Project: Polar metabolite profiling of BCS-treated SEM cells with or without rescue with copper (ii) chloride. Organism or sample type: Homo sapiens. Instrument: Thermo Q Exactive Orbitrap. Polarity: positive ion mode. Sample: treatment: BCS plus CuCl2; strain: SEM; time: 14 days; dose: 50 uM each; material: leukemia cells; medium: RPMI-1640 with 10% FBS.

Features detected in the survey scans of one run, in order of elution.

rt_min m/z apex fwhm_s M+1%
10.14 211.097 1.0e5 498 -
10.14 184.140 9.1e4 16 -
10.14 153.018 8.0e4 9 -
10.14 233.077 8.0e4 22 -
10.14 284.032 7.7e4 13 -
10.14 131.086 7.3e4 12 -
10.14 609.116 7.2e4 9 -
10.14 217.082 6.9e4 15 -
10.14 133.101 6.9e4 10 -
10.14 187.133 6.3e4 13 -
10.17 192.050 6.6e5 16 -
10.17 233.027 3.3e5 13 -
10.17 450.018 3.3e5 21 -
10.17 200.056 1.7e5 39 -
10.17 212.043 1.4e5 9 -
10.17 307.063 1.4e5 19 -
10.17 315.058 1.4e5 7 -
10.17 347.096 1.3e5 9 -
10.17 611.097 1.2e5 13 -
10.17 235.056 9.8e4 22 -
10.17 302.107 9.5e4 16 -
10.17 256.030 8.5e4 10 -
10.17 522.251 8.5e4 15 -
10.17 270.045 8.2e4 10 -
10.17 410.021 7.5e4 12 -
10.17 152.016 7.1e4 57 -
10.17 270.116 6.7e4 151 -
10.17 112.039 6.7e4 37 -
10.17 166.086 6.7e4 13 -
10.17 119.086 6.5e4 30 -
10.19 791.149 1.8e5 12 -
10.19 681.477 1.4e5 12 -
10.19 248.076 1.4e5 18 -
10.19 813.131 1.1e5 9 -
10.19 280.162 1.1e5 128 -
10.19 642.029 1.0e5 7 -
10.19 506.013 9.7e4 15 -
10.19 290.087 7.7e4 13 -
10.19 198.040 6.5e4 12 -
10.19 491.032 6.5e4 16 -
